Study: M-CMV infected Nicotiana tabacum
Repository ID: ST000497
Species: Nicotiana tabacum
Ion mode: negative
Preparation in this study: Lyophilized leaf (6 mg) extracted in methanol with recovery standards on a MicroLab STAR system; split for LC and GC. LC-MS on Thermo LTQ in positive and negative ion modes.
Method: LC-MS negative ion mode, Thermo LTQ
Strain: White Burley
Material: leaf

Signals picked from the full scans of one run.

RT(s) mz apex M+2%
44 294.0 7.0e2 -
45 536.8 2.8e3 -
45 190.3 2.5e3 -
45 353.0 2.4e3 -
45 297.1 2.2e3 -
45 493.9 2.1e3 -
45 477.0 2.1e3 -
45 240.1 2.0e3 -
45 172.1 2.0e3 -
45 451.2 2.0e3 -
45 590.3 1.9e3 -
45 496.1 1.8e3 -
45 509.0 1.8e3 -
45 492.1 1.7e3 -
45 556.0 1.4e3 -
45 536.0 1.3e3 -
45 627.1 1.3e3 -
45 565.1 9.4e2 -
45 702.9 8.6e2 -
45 507.1 7.3e2 -
45 595.9 6.8e2 -
45 769.0 6.5e2 -
45 552.9 4.1e3 -
45 177.0 4.0e3 -
45 478.1 3.9e3 -
45 591.2 2.7e3 -
45 537.0 2.3e3 -
45 473.1 2.0e3 -
45 495.0 1.9e3 -
45 499.1 1.8e3 -
45 634.9 1.7e3 -
45 296.2 1.7e3 -
45 548.9 1.5e3 -
45 459.0 1.4e3 -
45 516.1 1.2e3 -
45 625.2 1.1e3 -
45 632.9 1.1e3 -
45 637.3 1.1e3 -
45 483.2 1.1e3 -
45 414.1 9.8e2 -
45 630.7 8.0e2 -
45 658.8 5.3e2 -
46 334.9 4.1e3 -
46 275.1 3.9e3 -
46 316.0 3.0e3 -
46 202.0 1.5e3 -
46 674.9 1.5e3 -
46 397.4 9.7e2 -
46 744.5 9.6e2 -
46 647.4 8.6e2 -
46 641.3 7.9e2 -
46 691.5 7.2e2 -
46 370.2 5.8e2 -
46 587.3 5.5e2 -
46 159.1 5.2e3 -
46 291.0 3.5e3 -
46 276.9 3.0e3 -
46 200.3 2.5e3 -
46 323.0 2.5e3 -
46 537.9 1.4e3 -
46 292.9 1.2e3 -
46 504.2 7.6e2 -
46 545.5 7.2e2 -
47 295.0 1.4e3 -
47 98.1 1.3e3 -
47 349.0 8.7e2 -
47 369.1 7.0e2 -
47 427.0 7.0e2 -
47 203.0 4.2e3 -
47 236.2 1.7e3 -
47 261.8 1.4e3 -
47 436.5 1.3e3 -
47 520.0 9.3e2 -
47 394.7 6.5e2 -
47 306.1 5.9e2 -
48 86.3 2.3e3 -
48 282.6 1.4e3 -
48 396.8 7.7e2 -
48 348.1 6.3e2 -
48 525.1 5.5e2 -
48 204.1 4.5e3 -
48 206.2 7.1e2 -
48 546.0 6.3e2 -
49 477.0 1.7e3 -
49 491.6 8.0e2 -
49 478.9 3.2e3 -
49 401.0 2.4e3 -
49 566.1 1.2e3 -
49 420.0 1.2e3 -
49 481.8 9.6e2 -
49 781.3 7.9e2 -
49 526.4 5.8e2 -
49 786.3 5.6e2 -
49 485.1 5.3e2 -
50 377.2 4.6e3 -
50 759.2 4.1e3 -
50 420.9 4.0e3 -
50 727.2 2.6e3 -
50 437.0 2.2e3 -
50 729.1 1.6e3 -
50 439.1 1.6e3 -
50 768.0 1.4e3 -
50 528.0 1.1e3 -
50 790.0 1.1e3 -
50 765.1 9.4e2 -
50 434.7 8.6e2 -
50 805.1 8.4e2 -
50 626.1 8.2e2 -
50 751.1 7.5e2 -
50 474.3 7.1e2 -
50 843.0 6.3e2 -
50 462.9 2.4e3 -
50 503.1 1.8e3 -
50 409.1 1.7e3 -
50 480.9 1.3e3 -
50 533.1 1.1e3 -
50 560.9 8.7e2 -
50 767.0 8.2e2 -
50 543.9 7.7e2 -
50 581.1 7.0e2 -
50 457.2 6.6e2 -
50 757.4 6.3e2 -
50 572.3 5.8e2 -
51 88.2 4.6e3 -
51 130.1 3.2e3 -
51 315.0 7.0e2 -
51 298.7 7.8e2 -
51 399.2 5.4e2 -
52 222.1 1.8e3 -
52 202.0 1.1e3 -
52 257.1 7.5e2 -
52 236.1 1.1e3 -
52 333.0 8.3e2 -
52 316.8 7.6e2 -
52 357.2 6.4e2 -
52 358.3 5.8e2 -
53 204.1 1.8e3 -
53 348.8 7.5e2 -
53 334.1 6.6e2 -
53 311.1 3.8e3 -
53 236.7 3.1e3 -
53 309.2 2.7e3 -
53 310.3 1.0e3 -
53 246.0 5.7e2 -
54 260.0 4.2e3 -
54 244.6 1.0e3 -
54 262.0 6.7e2 -
54 206.3 6.6e2 -
54 319.5 5.5e2 -
54 303.9 2.6e3 22
54 252.1 7.4e2 -
54 326.0 6.9e2 -
55 264.9 5.2e3 -
55 215.1 2.0e3 -
55 221.0 1.9e3 -
55 176.3 1.3e3 -
55 200.2 1.2e3 -
56 279.1 2.0e3 -
56 307.1 1.2e3 -
56 312.0 6.5e2 -
56 503.3 1.8e3 -
57 350.2 7.9e2 -
57 277.1 6.9e2 -
58 260.1 1.0e3 -
58 382.3 5.6e2 -
59 278.6 1.3e3 -
59 536.2 8.4e2 -
59 242.1 1.5e3 -
59 276.3 7.1e2 -
60 160.2 9.8e2 -
60 301.1 8.0e2 -
60 322.9 5.8e2 -
61 327.1 2.2e3 -
61 395.2 4.0e3 -
61 197.0 3.8e3 -
61 503.2 1.1e3 -
62 243.1 2.0e3 -
62 305.1 2.0e3 -
62 244.1 6.3e2 -
62 393.2 2.7e3 -
62 392.3 9.0e2 -
62 320.3 5.9e2 -
63 393.1 3.6e3 -
63 392.0 1.2e3 -
63 695.0 5.4e2 -
63 293.1 5.3e2 -
63 278.2 5.6e2 -
64 267.0 2.0e3 -
64 312.1 1.5e3 -
64 257.1 1.1e3 -
64 268.8 5.2e3 17
64 196.9 4.8e3 -
64 359.2 3.0e3 16
64 303.0 2.9e3 -
64 493.2 2.4e3 -
64 477.3 2.2e3 -
64 417.1 2.0e3 -
64 402.2 1.8e3 -
64 235.0 1.7e3 -
64 403.0 1.7e3 -
64 535.2 1.6e3 -
64 551.2 1.5e3 -
64 338.2 1.4e3 -
64 404.1 1.4e3 -
64 401.2 1.3e3 -
64 204.1 1.0e3 -
64 479.3 8.2e2 -
64 685.2 8.2e2 -
64 326.4 8.2e2 -
64 368.6 7.9e2 -
64 358.1 7.6e2 -
64 371.1 7.5e2 -
64 302.2 7.3e2 -
64 669.3 6.1e2 -
64 325.1 5.9e2 -
64 365.1 5.6e2 -
64 567.2 5.6e2 -
65 312.7 4.1e3 -
65 206.1 1.3e3 -
65 397.2 1.1e3 -
65 331.0 9.8e2 -
65 148.1 4.9e3 -
65 268.4 4.2e3 -
65 202.1 2.5e3 -
65 245.0 2.0e3 -
65 405.2 1.9e3 -
65 308.1 1.9e3 -
65 291.0 7.6e2 -
66 268.0 7.9e2 -
66 373.2 1.9e3 -
66 437.2 1.2e3 26
66 418.2 6.5e2 -
67 297.2 1.3e3 -
67 419.2 8.4e2 -
67 260.8 7.7e2 -
67 196.3 6.7e2 -
68 253.0 6.5e2 -
68 503.2 2.2e3 -
68 259.1 1.3e3 -
68 273.0 5.2e2 -
69 257.1 1.4e3 -
69 317.1 7.8e2 -
70 405.1 4.8e3 6
70 267.2 1.9e3 -
70 404.2 1.5e3 -
70 470.2 7.0e2 -
70 495.1 5.7e2 -
70 188.2 2.6e3 -
70 173.1 2.5e3 -
70 172.1 2.5e3 -
70 317.7 1.2e3 -
70 303.2 1.1e3 -
70 313.1 1.1e3 -
70 216.0 9.6e2 -
70 295.0 8.5e2 -
70 286.9 6.9e2 -
70 234.1 5.8e2 -
70 608.6 5.3e2 -
71 281.2 2.4e3 -
71 302.0 1.7e3 -
71 237.9 9.7e2 -
71 358.0 8.9e2 -
71 513.9 8.7e2 -
71 445.2 8.5e2 -
71 314.9 7.4e2 -
71 258.2 6.7e2 -
71 393.1 6.6e2 -
71 350.2 5.9e2 -
71 196.1 7.9e2 -
72 286.0 5.7e2 -
73 225.9 2.4e3 -
74 278.6 1.2e3 -
74 190.2 7.9e2 -
75 239.0 8.1e2 -
75 320.0 6.3e2 -
75 282.0 8.7e2 -
76 437.2 1.1e3 -
76 380.2 8.8e2 -
76 383.2 7.2e2 -
76 396.5 5.7e2 -
76 433.1 6.8e2 -
76 665.2 5.2e2 -
77 173.1 2.6e3 -
77 503.1 1.7e3 15
77 236.3 1.6e3 -
77 373.3 1.5e3 -
77 349.2 6.6e2 -
77 297.1 4.6e3 -
77 217.0 2.6e3 -
77 467.3 1.4e3 -
77 108.1 1.2e3 -
77 360.1 5.4e2 -
78 323.1 5.7e2 -
78 300.1 5.8e2 -
79 170.1 3.9e3 -
79 98.1 1.4e3 -
79 189.0 1.1e3 -
79 462.2 6.3e2 -
79 353.2 1.1e3 -
80 329.0 5.2e3 -
80 361.2 4.9e3 8
80 142.2 1.4e3 -
80 611.1 1.3e3 -
80 338.2 6.5e2 -
80 236.7 2.0e3 -
80 421.3 6.6e2 -
81 311.1 1.5e3 -
81 385.1 1.3e3 -
82 234.2 2.0e3 -
82 315.0 2.7e3 -
82 327.0 2.4e3 -
82 261.0 1.9e3 -
82 217.1 1.9e3 -
82 286.4 1.6e3 -
82 303.1 1.3e3 -
82 510.4 8.4e2 -
82 433.2 7.8e2 -
82 477.9 7.5e2 -
82 356.8 7.1e2 -
82 299.1 6.6e2 -
82 399.2 4.4e3 -
82 304.4 1.7e3 -
82 489.0 1.5e3 -
82 286.9 1.3e3 -
82 643.0 1.3e3 -
82 659.2 9.1e2 -
82 522.5 7.9e2 -
82 286.2 6.9e2 -
82 415.2 6.9e2 -
82 435.0 6.6e2 -
83 381.2 1.1e3 -
83 265.0 1.0e3 -
83 481.3 6.3e2 -
83 304.1 6.1e2 -
83 344.0 3.5e3 -
83 205.1 2.3e3 -
83 192.1 2.0e3 -
83 267.1 1.6e3 -
83 419.2 1.5e3 -
83 309.2 1.0e3 -
83 206.1 1.0e3 -
83 319.9 8.7e2 -
83 423.3 7.9e2 -
83 266.4 7.8e2 -
83 321.1 6.2e2 -
83 511.3 6.2e2 -
83 367.0 5.4e2 -
83 366.2 5.3e2 -
84 249.1 2.3e3 -
84 220.1 2.0e3 -
84 222.2 1.8e3 -
84 251.0 1.6e3 -
84 345.2 1.4e3 -
84 176.0 1.1e3 -
84 248.1 6.5e2 -
85 341.1 3.9e3 -
85 323.2 2.1e3 -
85 160.2 8.8e2 -
85 727.2 7.1e2 -
85 192.9 4.4e3 -
85 437.1 3.5e3 15
85 235.0 2.2e3 -
85 236.3 1.9e3 -
85 356.2 8.7e2 -
85 401.1 8.5e2 -
86 302.0 9.9e2 -
86 277.1 9.7e2 -
86 240.0 7.3e2 -
86 300.2 6.0e2 -
86 421.2 4.3e3 -
86 293.1 2.2e3 -
86 210.1 2.2e3 -
86 474.3 1.0e3 -
87 382.2 2.8e3 14
87 497.4 6.2e2 -
87 386.1 1.1e3 -
87 433.2 1.1e3 -
87 460.2 1.1e3 -
87 665.0 1.0e3 -
87 327.0 9.5e2 -
87 445.8 9.0e2 -
87 387.2 6.4e2 -
87 271.3 6.0e2 -
88 343.1 2.4e3 -
88 128.2 7.0e2 -
88 278.3 6.1e2 -
88 665.4 6.0e2 -
88 325.2 8.1e2 -
89 353.1 1.1e3 -
89 355.2 6.6e2 -
90 242.1 1.2e3 -
90 280.1 9.0e2 -
90 373.0 7.3e2 -
90 293.2 2.6e3 -
90 285.2 2.0e3 -
90 335.1 1.0e3 -
91 245.1 2.6e3 -
91 515.2 2.1e3 -
91 239.0 1.4e3 -
91 257.2 1.0e3 -
